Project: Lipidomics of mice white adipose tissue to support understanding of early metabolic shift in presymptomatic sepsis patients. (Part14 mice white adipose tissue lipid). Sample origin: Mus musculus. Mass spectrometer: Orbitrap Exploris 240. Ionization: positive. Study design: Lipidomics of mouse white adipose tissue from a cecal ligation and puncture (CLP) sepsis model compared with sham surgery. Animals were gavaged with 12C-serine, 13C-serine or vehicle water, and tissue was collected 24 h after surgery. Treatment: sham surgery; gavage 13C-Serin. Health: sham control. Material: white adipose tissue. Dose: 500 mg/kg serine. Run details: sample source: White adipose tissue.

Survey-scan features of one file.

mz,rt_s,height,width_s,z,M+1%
448.185,134,1.4e6,4,1,38
459.416,134,1.4e6,3,1,27
742.636,134,1.1e6,5,1,51
505.087,134,8.8e5,5,1,44
445.400,134,7.4e5,3,1,29
375.096,134,5.9e5,4,-,-
728.623,134,4.1e5,3,1,38
431.384,134,1.6e6,3,1,23
476.216,134,1.4e6,4,1,44
584.206,134,5.1e5,5,-,-
778.673,134,3.6e5,3,1,55
431.159,134,3.5e5,4,-,-
690.141,136,2.0e6,4,1,59
718.172,136,5.9e5,3,1,62
540.124,136,2.9e6,7,1,48
523.097,137,2.3e6,6,1,50
568.156,137,1.1e6,5,1,51
538.387,138,1.0e6,8,1,34
874.483,140,3.3e5,3,1,70
424.415,141,3.1e6,5,1,29
519.139,141,2.8e6,5,1,48
554.442,141,1.8e6,4,1,36
481.352,141,1.2e6,5,1,32
463.131,141,9.1e5,7,1,39
480.157,141,7.6e5,5,1,36
547.083,141,4.7e5,4,1,39
498.379,142,1.2e6,4,1,33
704.192,142,1.1e6,5,1,65
707.505,142,3.5e5,4,1,42
560.369,142,9.4e5,3,1,31
691.530,142,4.4e5,3,1,37
503.334,142,3.3e5,5,1,25
449.152,143,2.1e6,3,1,20
214.918,143,1.8e6,3,-,-
683.387,143,1.7e6,3,1,40
943.715,143,1.4e6,4,1,61
984.609,143,1.1e6,3,1,70
210.110,143,1.0e6,5,-,-
764.426,143,1.0e6,3,1,45
371.240,143,9.5e5,5,1,20
387.182,143,9.4e5,5,1,18
319.194,143,9.1e5,4,1,20
750.374,143,8.3e5,3,-,-
465.125,143,8.3e5,4,1,25
232.928,143,7.6e5,3,-,-
667.410,143,6.9e5,3,1,55
751.375,143,6.9e5,5,1,38
255.944,143,6.9e5,4,-,-
451.185,143,6.2e5,3,1,36
758.409,143,6.1e5,3,1,46
699.360,143,5.9e5,3,1,44
959.689,143,4.8e5,4,1,73
1000.583,143,4.5e5,3,1,73
467.205,143,4.4e5,3,-,-
546.353,143,4.3e5,3,1,39
300.145,143,4.3e5,41,-,-
353.266,143,4.1e5,4,-,-
415.236,143,4.1e5,4,1,18
1218.844,143,3.9e5,3,1,90
236.168,143,3.9e5,7,-,-
917.623,143,3.9e5,4,1,58
693.426,143,3.8e5,3,-,-
524.175,143,3.6e5,5,-,-
1047.583,143,3.6e5,3,1,45
405.154,143,3.5e5,5,-,-
998.661,143,3.5e5,3,1,59
755.398,143,3.4e5,3,1,40
493.233,143,3.3e5,3,-,-
654.332,143,3.3e5,5,1,34
394.217,144,1.7e6,5,1,25
597.116,144,7.5e5,5,-,-
969.731,144,6.3e5,4,1,78
530.191,144,5.9e5,3,1,27
337.167,144,5.7e5,5,1,17
379.282,144,4.9e5,3,-,-
598.117,144,4.9e5,5,-,-
441.292,144,4.0e5,4,-,-
467.163,144,3.9e5,3,-,-
517.140,144,3.8e5,5,1,27
717.546,144,3.6e5,5,1,38
455.169,144,3.3e5,5,-,-
579.106,144,5.2e5,7,1,39
424.282,145,1.7e6,3,1,27
408.308,145,1.6e6,3,1,24
250.178,145,9.5e5,3,-,-
221.175,145,6.0e5,3,-,-
266.173,145,5.2e5,4,-,-
362.303,145,3.8e5,3,1,27
447.099,146,3.6e6,4,1,41
537.149,146,1.9e6,5,1,56
228.196,146,1.7e6,4,1,14
299.062,146,7.0e5,5,-,-
244.191,146,6.7e5,3,-,-
718.172,146,4.8e5,4,1,56
357.049,146,4.3e5,4,-,-
678.471,146,3.7e5,9,1,42
226.180,146,3.4e5,4,-,-
582.207,146,1.7e6,4,1,54
431.384,146,1.4e6,3,1,26
459.416,146,1.0e6,4,1,31
596.223,146,6.9e5,5,1,50
445.400,146,5.7e5,4,1,26
526.410,146,5.4e5,14,-,-
531.366,146,4.8e5,7,1,38
484.436,148,2.3e6,5,1,32
556.458,148,1.9e6,8,1,41
483.368,148,7.1e5,5,1,25
528.427,148,5.6e5,4,1,37
505.350,148,3.5e5,4,1,35
542.442,148,3.3e5,4,1,33
660.484,149,7.3e5,5,1,45
450.431,150,4.5e5,5,1,35
705.193,150,3.4e5,6,-,-
554.442,151,1.2e6,5,1,33
498.379,151,6.1e5,3,1,34
481.352,151,3.4e5,4,1,30
421.195,151,8.5e5,4,1,26
500.395,152,8.0e5,4,1,31
614.143,153,8.9e5,5,1,53
597.116,153,6.1e5,5,1,59
469.081,155,1.9e6,4,1,41
447.099,155,1.8e6,5,1,42
429.089,155,1.3e6,5,1,37
547.402,155,1.2e6,4,1,35
464.126,155,9.2e5,5,1,42
485.055,155,6.3e5,4,1,41
474.313,155,5.7e5,4,1,30
340.394,158,7.7e5,5,1,23
410.399,159,1.6e6,4,1,28
519.139,159,7.5e5,5,1,47
690.141,160,4.3e5,5,1,64
328.321,161,6.5e5,4,1,23
512.395,162,4.7e5,4,1,29
502.344,163,3.8e5,5,1,31
530.376,164,1.6e6,4,1,36
457.287,164,8.9e5,4,1,29
498.394,164,7.1e5,4,1,37
425.305,164,6.7e5,4,1,31
454.426,164,3.4e5,5,1,31
421.195,167,4.9e5,4,1,25
552.403,167,4.2e5,5,1,32
456.360,167,3.9e5,4,1,30
519.139,168,6.6e5,6,1,47
582.208,168,5.9e5,5,1,44
455.334,168,4.5e5,5,1,23
415.342,168,4.3e5,5,1,24
295.300,172,7.8e5,3,-,-
660.223,174,4.4e6,7,1,44
685.258,174,3.5e6,5,-,-
686.256,174,2.7e6,5,-,-
359.028,174,2.2e6,5,-,-
227.022,174,2.1e6,6,-,-
207.033,174,1.8e6,7,-,-
577.126,174,1.4e6,7,-,-
669.220,174,1.3e6,4,-,-
630.125,175,4.1e6,5,-,-
429.089,175,3.8e6,5,-,-
285.009,175,2.8e6,4,-,-
268.978,175,2.2e6,7,-,-
297.083,176,3.1e6,5,-,-
227.449,176,2.5e6,6,-,-
655.206,176,2.4e6,4,-,-
375.096,176,2.0e6,6,-,-
281.052,176,1.8e6,5,-,-
248.059,176,1.5e6,7,-,-
672.206,176,1.4e6,6,-,-
642.210,176,3.4e6,6,-,-
643.211,176,3.1e6,5,1,57
468.358,180,8.2e5,3,-,-
240.096,180,4.9e5,9,-,-
368.425,180,3.8e5,3,-,-
312.362,180,1.0e6,5,-,-
764.159,180,9.1e5,3,-,-
742.637,180,6.2e5,3,-,-
763.566,181,2.1e6,3,1,52
443.268,181,1.9e6,4,1,24
746.596,181,1.8e6,3,-,-
579.105,181,6.4e5,4,1,53
762.569,181,4.2e5,3,-,-
597.116,181,4.1e5,5,-,-
511.255,181,3.7e5,3,-,-
500.174,181,3.4e5,4,1,29
588.418,181,3.5e6,5,1,40
537.310,181,9.6e5,3,1,30
255.944,181,8.3e5,3,-,-
411.243,181,7.2e5,4,1,32
560.386,181,4.9e5,4,-,-
210.110,181,4.8e5,4,-,-
532.356,181,4.3e5,3,-,-
598.117,181,3.3e5,4,-,-
331.248,181,3.3e5,4,-,-
214.918,182,1.5e6,4,-,-
616.140,182,1.5e6,5,-,-
232.928,182,7.5e5,3,-,-
506.191,182,7.4e5,3,1,23
469.232,182,4.7e5,3,1,37
716.428,182,4.5e5,3,-,-
466.179,182,4.0e5,3,-,-
702.374,182,3.8e5,2,1,62
659.482,182,3.7e5,4,2,84
